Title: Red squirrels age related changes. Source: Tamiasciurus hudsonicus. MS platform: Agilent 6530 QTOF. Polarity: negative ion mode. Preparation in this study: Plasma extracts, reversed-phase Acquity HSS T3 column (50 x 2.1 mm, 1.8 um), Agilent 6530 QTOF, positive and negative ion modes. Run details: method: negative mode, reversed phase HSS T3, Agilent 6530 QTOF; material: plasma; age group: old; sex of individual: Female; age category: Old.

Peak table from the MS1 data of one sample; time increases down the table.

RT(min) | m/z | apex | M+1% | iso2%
24.49 | 773.567 | 2.2e3 | - | -
24.49 | 696.610 | 1.4e3 | 59 | -
24.49 | 752.525 | 1.3e3 | - | -
24.51 | 706.540 | 1.7e3 | 52 | -
24.51 | 889.535 | 1.3e3 | 41 | -
24.52 | 860.523 | 2.2e3 | - | -
24.53 | 938.531 | 2.1e3 | 60 | -
24.53 | 129.936 | 6.6e3 | - | -
24.54 | 174.954 | 3.2e3 | - | -
24.54 | 353.342 | 1.8e3 | - | -
24.54 | 988.549 | 1.4e3 | - | -
24.54 | 147.927 | 1.4e3 | - | -
24.55 | 774.550 | 1.3e3 | - | -
24.56 | 173.927 | 7.1e3 | - | -
24.56 | 231.931 | 2.2e3 | - | -
24.56 | 832.525 | 2.0e3 | - | -
24.60 | 744.548 | 1.5e3 | - | -
24.65 | 964.556 | 1.8e3 | 70 | 32
24.65 | 958.537 | 1.3e3 | 64 | -
24.67 | 473.402 | 4.3e3 | 44 | -
24.67 | 528.274 | 3.3e3 | - | -
24.67 | 526.282 | 3.2e3 | - | -
24.67 | 134.866 | 2.5e3 | - | -
24.67 | 519.402 | 2.1e3 | - | -
24.67 | 611.433 | 2.0e3 | 50 | -
24.67 | 914.520 | 1.8e3 | - | -
24.67 | 131.047 | 1.7e3 | - | -
24.68 | 792.550 | 7.7e3 | 60 | 47
24.68 | 542.290 | 7.0e3 | - | -
24.68 | 507.274 | 5.9e3 | - | -
24.68 | 119.036 | 5.3e3 | - | -
24.68 | 808.520 | 5.3e3 | 52 | -
24.68 | 598.498 | 5.3e3 | 45 | 37
24.68 | 814.555 | 4.3e3 | 59 | -
24.68 | 134.893 | 3.9e3 | - | -
24.68 | 779.554 | 3.3e3 | - | -
24.68 | 279.233 | 3.2e3 | - | -
24.68 | 421.227 | 3.0e3 | - | -
24.68 | 531.274 | 2.9e3 | 43 | -
24.68 | 488.283 | 2.5e3 | - | -
24.68 | 679.515 | 2.4e3 | 54 | 37
24.68 | 983.721 | 1.7e3 | - | -
24.68 | 305.185 | 1.6e3 | - | -
24.68 | 865.585 | 1.6e3 | 74 | -
24.68 | 667.462 | 1.6e3 | 63 | -
24.68 | 500.290 | 1.3e3 | - | -
24.68 | 797.555 | 7.2e3 | - | -
24.68 | 714.511 | 4.3e3 | - | -
24.68 | 738.512 | 4.3e3 | 54 | -
24.68 | 850.567 | 4.0e3 | - | -
24.68 | 102.936 | 4.0e3 | - | -
24.68 | 782.548 | 2.6e3 | 67 | 58
24.68 | 715.540 | 2.3e3 | - | -
24.68 | 801.562 | 2.3e3 | - | -
24.68 | 911.574 | 2.3e3 | - | -
24.68 | 431.192 | 2.2e3 | - | -
24.68 | 891.559 | 2.0e3 | 59 | 77
24.68 | 705.547 | 1.9e3 | 59 | -
24.68 | 403.166 | 1.9e3 | - | -
24.68 | 990.751 | 1.9e3 | - | -
24.68 | 982.740 | 1.7e3 | - | -
24.68 | 895.586 | 1.4e3 | - | -
24.69 | 798.589 | 7.6e3 | 58 | -
24.69 | 571.291 | 7.5e3 | 35 | -
24.69 | 843.572 | 7.3e3 | - | -
24.69 | 192.929 | 7.2e3 | - | -
24.69 | 255.232 | 4.9e3 | 19 | -
24.69 | 283.264 | 4.2e3 | 22 | -
24.69 | 145.925 | 3.8e3 | - | -
24.69 | 179.056 | 3.7e3 | - | -
24.69 | 148.931 | 3.6e3 | - | -
24.69 | 734.518 | 3.4e3 | 56 | 57
24.69 | 351.251 | 3.1e3 | - | -
24.69 | 194.925 | 2.9e3 | - | -
24.69 | 800.566 | 2.7e3 | - | -
24.69 | 977.696 | 2.7e3 | 68 | -
24.69 | 945.768 | 2.7e3 | 62 | -
24.69 | 762.533 | 2.6e3 | - | -
24.69 | 789.553 | 2.4e3 | - | -
24.69 | 190.928 | 2.4e3 | - | -
24.69 | 337.206 | 2.3e3 | - | -
24.69 | 750.542 | 2.3e3 | - | -
24.69 | 716.536 | 2.2e3 | 62 | 46
24.69 | 136.900 | 2.1e3 | - | -
24.69 | 751.542 | 2.0e3 | - | -
24.69 | 281.248 | 2.0e3 | - | -
24.69 | 180.899 | 2.0e3 | - | -
24.69 | 621.308 | 1.9e3 | 36 | -
24.69 | 915.540 | 1.9e3 | - | -
24.69 | 760.541 | 1.7e3 | - | -
24.69 | 873.558 | 1.7e3 | 73 | -
24.69 | 877.571 | 1.6e3 | - | -
24.69 | 293.182 | 1.6e3 | - | -
24.69 | 900.539 | 1.5e3 | - | -
24.69 | 520.298 | 1.5e3 | - | -
24.69 | 847.570 | 1.4e3 | - | -
24.69 | 377.271 | 1.4e3 | - | -
24.69 | 619.294 | 1.3e3 | - | -
24.70 | 883.543 | 5.7e3 | - | -
24.70 | 844.563 | 5.4e3 | 63 | -
24.70 | 465.305 | 5.1e3 | 35 | -
24.70 | 813.557 | 4.9e3 | - | -
24.70 | 987.714 | 4.9e3 | 71 | -
24.70 | 821.550 | 4.7e3 | 47 | 29
24.70 | 483.276 | 4.2e3 | 33 | -
24.70 | 920.578 | 4.0e3 | - | -
24.70 | 323.220 | 3.6e3 | - | -
24.70 | 729.536 | 3.6e3 | 40 | 29
24.70 | 921.653 | 2.9e3 | - | -
24.70 | 955.720 | 2.5e3 | - | -
24.70 | 849.574 | 2.4e3 | - | -
24.70 | 787.543 | 2.3e3 | - | -
24.70 | 478.297 | 2.2e3 | 28 | 68
24.70 | 929.692 | 2.0e3 | 71 | -
24.70 | 759.565 | 1.9e3 | - | -
24.70 | 986.704 | 1.9e3 | - | -
24.70 | 919.649 | 1.9e3 | - | -
24.70 | 349.229 | 1.8e3 | - | -
24.70 | 761.545 | 1.8e3 | - | -
24.70 | 935.738 | 1.7e3 | - | -
24.70 | 674.512 | 1.6e3 | - | -
24.70 | 837.559 | 1.6e3 | 70 | -
24.70 | 805.572 | 1.5e3 | - | -
24.70 | 477.306 | 1.4e3 | - | -
24.70 | 956.704 | 1.4e3 | - | -
24.70 | 142.929 | 1.4e3 | - | -
24.70 | 893.573 | 1.3e3 | - | -
24.70 | 599.325 | 1.3e3 | - | -
24.70 | 963.709 | 1.3e3 | - | -
24.70 | 180.972 | 1.3e3 | - | -
24.70 | 995.722 | 1.2e3 | 85 | -
24.71 | 832.526 | 7.8e3 | - | -
24.71 | 826.565 | 6.3e3 | 56 | -
24.71 | 110.976 | 4.4e3 | - | -
24.71 | 771.538 | 3.6e3 | - | -
24.71 | 726.545 | 2.9e3 | 53 | -
24.71 | 757.557 | 2.5e3 | - | -
24.71 | 912.461 | 2.4e3 | - | -
24.71 | 745.552 | 2.4e3 | - | -
24.71 | 758.556 | 2.1e3 | - | -
24.71 | 916.612 | 2.0e3 | - | -
24.71 | 508.277 | 1.9e3 | - | -
24.71 | 781.559 | 1.9e3 | - | -
24.71 | 981.730 | 1.9e3 | - | -
24.71 | 597.306 | 1.7e3 | - | -
24.71 | 529.280 | 1.7e3 | - | -
24.71 | 923.689 | 1.6e3 | - | -
24.71 | 935.723 | 1.5e3 | - | -
24.71 | 975.701 | 1.5e3 | - | -
24.71 | 293.178 | 1.4e3 | - | -
24.71 | 710.513 | 1.4e3 | 73 | 74
24.71 | 918.585 | 1.3e3 | - | -
24.71 | 484.276 | 1.3e3 | - | -
24.72 | 543.290 | 3.3e3 | 31 | -
24.72 | 132.868 | 2.4e3 | - | -
24.72 | 991.745 | 1.9e3 | - | -
24.72 | 391.288 | 1.9e3 | - | -
24.72 | 868.570 | 1.8e3 | 77 | -
24.72 | 506.262 | 1.4e3 | - | -
24.72 | 980.721 | 1.3e3 | - | -
24.72 | 710.522 | 1.3e3 | - | -
24.72 | 307.194 | 1.3e3 | - | -
24.73 | 134.890 | 4.0e3 | - | -
24.73 | 339.201 | 3.3e3 | - | -
24.73 | 98.939 | 3.2e3 | - | -
24.73 | 591.461 | 3.0e3 | 43 | -
24.73 | 128.950 | 2.9e3 | - | -
24.73 | 985.704 | 2.7e3 | - | -
24.73 | 221.946 | 2.7e3 | - | -
24.73 | 906.601 | 2.6e3 | 87 | -
24.73 | 898.571 | 2.3e3 | - | -
24.73 | 870.555 | 2.0e3 | - | -
24.73 | 530.278 | 1.9e3 | - | -
24.73 | 690.513 | 1.6e3 | - | -
24.73 | 961.702 | 1.5e3 | 63 | -
24.73 | 215.036 | 1.4e3 | - | -
24.73 | 509.287 | 1.3e3 | - | -
24.73 | 908.575 | 3.8e3 | 72 | -
24.73 | 749.537 | 3.8e3 | - | -
24.73 | 562.297 | 3.6e3 | 37 | -
24.73 | 512.282 | 2.7e3 | 51 | -
24.73 | 914.522 | 2.2e3 | - | -
24.73 | 691.535 | 2.2e3 | - | -
24.73 | 118.925 | 1.8e3 | - | -
24.73 | 633.474 | 1.8e3 | - | -
24.73 | 552.271 | 1.7e3 | 36 | -
24.73 | 848.571 | 1.2e3 | - | -
24.74 | 738.623 | 3.7e3 | 61 | -
24.74 | 658.561 | 2.0e3 | - | -
24.75 | 618.523 | 3.2e3 | 47 | 48
24.76 | 846.552 | 6.3e3 | 44 | 18
24.76 | 786.564 | 2.3e3 | - | -
24.79 | 698.514 | 7.6e3 | 45 | -
24.79 | 874.539 | 2.0e3 | 56 | 54
24.80 | 728.525 | 7.0e3 | 48 | 15
24.80 | 952.553 | 2.1e3 | 55 | 34
24.81 | 174.955 | 4.3e3 | - | -
24.81 | 119.909 | 1.4e3 | - | -
24.82 | 846.561 | 2.2e3 | - | -
24.82 | 831.583 | 2.1e3 | - | -
